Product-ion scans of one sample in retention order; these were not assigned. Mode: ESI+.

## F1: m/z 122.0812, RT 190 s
122.082: I = 30, 106.059: I = 12, 106.029: I = 2, 105.057: I = 100, 104.039: I = 2, 103.043: I = 4
95.036: I = 3, 90.936: I = 2, 79.042: I = 5

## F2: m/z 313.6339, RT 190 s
301.097: I = 47, 274.105: I = 17, 273.105: I = 100, 206.032: I = 46, 188.024: I = 11, 178.043: I = 62
160.030: I = 11, 120.066: I = 9, 116.057: I = 77, 86.086: I = 26

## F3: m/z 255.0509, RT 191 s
255.050: I = 100, 237.042: I = 12, 227.058: I = 51, 209.051: I = 14, 195.096: I = 12, 183.039: I = 7
182.050: I = 7, 181.057: I = 77, 169.004: I = 5, 154.045: I = 9

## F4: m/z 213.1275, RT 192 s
213.127: I = 100, 190.047: I = 3, 189.055: I = 3, 184.135: I = 3, 169.121: I = 4, 168.125: I = 3
147.950: I = 3, 143.979: I = 4, 87.097: I = 3, 86.089: I = 5

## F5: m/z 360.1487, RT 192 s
360.148: I = 91, 314.147: I = 23, 300.134: I = 100, 296.138: I = 21, 282.126: I = 61, 270.125: I = 79
258.128: I = 27, 168.067: I = 25, 156.067: I = 39, 103.030: I = 27

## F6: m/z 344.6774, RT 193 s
249.141: I = 100, 244.112: I = 25, 234.128: I = 25, 227.092: I = 22, 221.149: I = 37, 209.129: I = 29
193.155: I = 20, 153.090: I = 49, 130.041: I = 37, 84.039: I = 20

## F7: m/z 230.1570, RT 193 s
230.160: I = 11, 212.147: I = 6, 184.156: I = 12, 183.097: I = 5, 181.081: I = 18, 156.047: I = 6
132.093: I = 100, 99.072: I = 17, 86.090: I = 92, 81.060: I = 5

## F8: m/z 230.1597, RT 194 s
230.160: I = 6, 212.149: I = 5, 184.157: I = 6, 181.084: I = 14, 155.130: I = 4, 133.100: I = 4
132.092: I = 100, 107.078: I = 3, 99.075: I = 21, 86.090: I = 80

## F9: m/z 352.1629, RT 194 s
352.163: I = 55, 330.104: I = 4, 236.096: I = 12, 235.091: I = 100, 207.097: I = 6, 194.105: I = 6
180.109: I = 8, 179.105: I = 69, 123.049: I = 8, 96.073: I = 6

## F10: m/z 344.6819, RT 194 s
325.121: I = 18, 249.144: I = 100, 244.106: I = 23, 229.141: I = 27, 227.084: I = 18, 221.152: I = 36
209.133: I = 45, 153.092: I = 48, 110.062: I = 18, 84.038: I = 20

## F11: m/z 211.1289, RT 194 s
211.129: I = 100, 204.904: I = 4, 184.127: I = 6, 167.146: I = 6, 164.135: I = 4, 154.061: I = 14
138.116: I = 6, 133.091: I = 5, 86.090: I = 44, 83.040: I = 4

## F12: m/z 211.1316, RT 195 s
211.133: I = 100, 185.151: I = 3, 169.077: I = 3, 166.119: I = 3, 155.145: I = 6, 154.061: I = 4
144.986: I = 4, 138.117: I = 6, 97.054: I = 3, 86.091: I = 14

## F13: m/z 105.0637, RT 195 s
105.064: I = 100, 103.048: I = 19, 81.028: I = 2, 80.053: I = 3, 79.073: I = 5, 79.049: I = 16

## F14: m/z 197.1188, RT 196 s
197.119: I = 100, 169.129: I = 3, 160.021: I = 3, 155.973: I = 3, 154.067: I = 10, 153.046: I = 3
151.078: I = 2, 128.040: I = 3, 119.945: I = 3, 100.071: I = 6

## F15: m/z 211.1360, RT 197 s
211.136: I = 100, 183.142: I = 10, 154.068: I = 2, 143.989: I = 2, 140.130: I = 3, 127.080: I = 2
114.090: I = 5, 98.093: I = 2, 98.055: I = 5, 86.093: I = 13

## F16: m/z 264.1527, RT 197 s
218.152: I = 5, 167.088: I = 7, 166.081: I = 100, 149.058: I = 3, 132.048: I = 2, 131.043: I = 2
121.081: I = 7, 120.077: I = 92, 103.049: I = 2, 99.078: I = 13

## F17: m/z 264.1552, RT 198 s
242.047: I = 4, 218.139: I = 4, 167.084: I = 9, 166.084: I = 100, 122.077: I = 4, 121.082: I = 9
120.079: I = 61, 99.077: I = 8, 86.098: I = 5, 85.083: I = 4

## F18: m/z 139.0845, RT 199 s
139.083: I = 100, 123.040: I = 4, 121.061: I = 11, 116.017: I = 9, 109.079: I = 12, 80.995: I = 5

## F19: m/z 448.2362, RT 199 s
420.186: I = 16, 331.163: I = 7, 216.103: I = 7, 197.104: I = 8, 188.068: I = 7, 169.071: I = 9
168.078: I = 10, 146.055: I = 6, 121.082: I = 8, 120.078: I = 100

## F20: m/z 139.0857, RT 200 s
139.084: I = 100, 124.062: I = 9, 121.133: I = 5, 121.078: I = 39, 112.043: I = 4, 108.068: I = 10
82.021: I = 11, 80.049: I = 8, 79.024: I = 5

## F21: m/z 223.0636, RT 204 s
223.063: I = 100, 209.013: I = 42, 207.044: I = 28, 200.975: I = 28, 179.103: I = 29, 167.058: I = 29
141.102: I = 31, 116.999: I = 40, 110.060: I = 39, 82.065: I = 33

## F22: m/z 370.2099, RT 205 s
302.133: I = 11, 301.129: I = 68, 274.139: I = 17, 273.135: I = 100, 229.153: I = 49, 211.150: I = 8
206.056: I = 25, 183.150: I = 15, 178.061: I = 39, 86.097: I = 17

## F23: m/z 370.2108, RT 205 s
302.134: I = 9, 301.130: I = 59, 274.141: I = 10, 273.134: I = 100, 229.154: I = 63, 211.144: I = 9
206.056: I = 31, 183.150: I = 17, 178.061: I = 46, 160.050: I = 9

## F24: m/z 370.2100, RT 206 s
302.131: I = 17, 301.129: I = 85, 274.141: I = 27, 273.135: I = 100, 229.153: I = 80, 211.145: I = 13
206.055: I = 25, 183.149: I = 43, 179.066: I = 12, 178.061: I = 64

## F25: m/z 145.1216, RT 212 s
145.120: I = 100, 125.989: I = 11, 124.014: I = 9, 121.963: I = 9, 121.080: I = 8, 109.099: I = 8
102.968: I = 20, 99.045: I = 11, 84.958: I = 13, 83.048: I = 9

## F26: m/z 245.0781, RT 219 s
245.079: I = 100, 222.118: I = 10, 217.117: I = 7, 216.975: I = 10, 154.070: I = 7, 126.083: I = 7
124.089: I = 7, 120.083: I = 22, 98.059: I = 8, 84.959: I = 9

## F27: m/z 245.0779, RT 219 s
245.081: I = 100, 227.788: I = 11, 217.135: I = 13, 187.011: I = 10, 183.994: I = 10, 181.096: I = 16
144.991: I = 11, 120.082: I = 26, 111.041: I = 10, 97.054: I = 11

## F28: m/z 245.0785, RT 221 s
245.076: I = 100, 210.050: I = 15, 207.983: I = 14, 179.985: I = 13, 160.049: I = 14, 124.086: I = 15
120.077: I = 27, 103.052: I = 16, 98.059: I = 12, 86.096: I = 13

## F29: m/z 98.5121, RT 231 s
96.007: I = 47, 95.011: I = 9, 87.004: I = 100, 86.016: I = 11, 80.013: I = 8

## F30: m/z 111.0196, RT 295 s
111.023: I = 12, 107.012: I = 29, 106.014: I = 68, 100.010: I = 9, 99.007: I = 9, 97.009: I = 100
96.009: I = 24, 88.025: I = 14, 88.005: I = 18, 87.003: I = 29

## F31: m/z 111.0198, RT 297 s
106.015: I = 100, 102.079: I = 7, 99.013: I = 6, 98.007: I = 16, 97.009: I = 90, 96.977: I = 6
96.964: I = 6, 96.007: I = 10, 88.004: I = 53, 87.006: I = 14

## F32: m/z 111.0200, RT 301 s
107.012: I = 12, 106.083: I = 6, 106.015: I = 79, 100.014: I = 10, 97.010: I = 100, 96.008: I = 12
88.024: I = 11, 88.001: I = 18, 87.005: I = 20, 79.016: I = 5

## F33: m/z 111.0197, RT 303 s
109.018: I = 20, 107.013: I = 21, 106.014: I = 90, 98.008: I = 14, 97.009: I = 100, 96.008: I = 11
89.001: I = 7, 88.005: I = 17, 87.002: I = 9, 79.003: I = 5

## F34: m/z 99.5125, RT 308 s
97.029: I = 15, 97.010: I = 100, 88.006: I = 26, 87.000: I = 26

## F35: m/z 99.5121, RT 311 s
98.004: I = 29, 97.028: I = 21, 97.009: I = 100, 92.949: I = 10, 89.001: I = 11, 88.002: I = 4

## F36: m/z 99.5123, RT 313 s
97.011: I = 100, 88.021: I = 13, 88.005: I = 22

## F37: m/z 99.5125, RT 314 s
98.007: I = 10, 97.026: I = 36, 97.012: I = 100, 88.022: I = 12, 88.001: I = 27

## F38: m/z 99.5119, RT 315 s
98.006: I = 11, 97.028: I = 14, 97.009: I = 100, 89.015: I = 14, 88.004: I = 29, 87.916: I = 9
82.031: I = 9, 79.995: I = 13

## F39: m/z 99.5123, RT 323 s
97.010: I = 100, 96.011: I = 9, 88.002: I = 11

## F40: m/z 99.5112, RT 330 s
98.007: I = 26, 97.009: I = 100, 96.005: I = 9, 88.005: I = 33

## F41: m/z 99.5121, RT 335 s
98.008: I = 9, 97.010: I = 100, 88.024: I = 16, 88.004: I = 15, 78.998: I = 16

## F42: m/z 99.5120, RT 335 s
97.009: I = 100, 88.062: I = 13, 88.004: I = 33, 87.984: I = 8

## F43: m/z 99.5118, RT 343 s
97.008: I = 100, 88.004: I = 9

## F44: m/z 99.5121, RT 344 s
98.006: I = 11, 97.029: I = 4, 97.009: I = 100, 89.002: I = 6, 88.023: I = 6, 88.005: I = 23
80.982: I = 7

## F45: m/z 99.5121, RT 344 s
97.009: I = 100, 95.874: I = 14, 89.004: I = 36, 88.005: I = 100

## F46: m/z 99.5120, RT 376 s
99.511: I = 8, 97.010: I = 100, 88.002: I = 18

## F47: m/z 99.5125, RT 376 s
98.006: I = 18, 97.030: I = 17, 97.008: I = 100, 92.947: I = 7, 88.005: I = 27, 87.009: I = 8

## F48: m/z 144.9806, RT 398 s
144.981: I = 7, 131.948: I = 16, 129.966: I = 11, 126.968: I = 21, 123.964: I = 6, 121.966: I = 100
121.933: I = 15, 114.950: I = 13, 91.054: I = 13, 85.040: I = 16

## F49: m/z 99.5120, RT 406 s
98.008: I = 12, 97.987: I = 12, 97.009: I = 100, 88.004: I = 58, 78.999: I = 14

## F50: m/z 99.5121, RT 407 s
98.007: I = 10, 97.010: I = 87, 93.948: I = 8, 92.946: I = 10, 89.001: I = 13, 88.004: I = 100

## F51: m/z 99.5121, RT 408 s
98.010: I = 24, 97.101: I = 9, 97.010: I = 100, 88.051: I = 5, 88.004: I = 29, 87.981: I = 4
78.996: I = 9, 76.937: I = 5

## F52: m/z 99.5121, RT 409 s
98.007: I = 23, 97.104: I = 9, 97.010: I = 100, 96.987: I = 4, 92.999: I = 20, 88.004: I = 23
82.059: I = 9

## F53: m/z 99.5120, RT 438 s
98.005: I = 11, 97.010: I = 100, 92.949: I = 7, 89.003: I = 9, 88.001: I = 17, 83.051: I = 5
74.937: I = 9

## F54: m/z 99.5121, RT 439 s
98.006: I = 8, 97.907: I = 6, 97.030: I = 14, 97.010: I = 100, 88.005: I = 54

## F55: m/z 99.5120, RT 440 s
98.011: I = 30, 97.010: I = 100, 88.004: I = 19, 83.084: I = 8

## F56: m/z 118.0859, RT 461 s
118.086: I = 100, 114.962: I = 4

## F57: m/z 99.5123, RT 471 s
97.009: I = 100, 88.005: I = 21

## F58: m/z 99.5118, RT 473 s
98.008: I = 9, 97.010: I = 100, 88.003: I = 15

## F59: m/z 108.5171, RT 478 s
106.015: I = 100, 97.008: I = 34

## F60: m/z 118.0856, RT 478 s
118.084: I = 100, 112.952: I = 8, 98.011: I = 8, 97.003: I = 6, 76.927: I = 7

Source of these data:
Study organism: Escherichia coli
Mass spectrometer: maXis 4G
Medium: tryptic soy broth
Material: culture supernatant
Extract: solid-phase extraction, methanol eluate
Title: AMG Bloom Attack
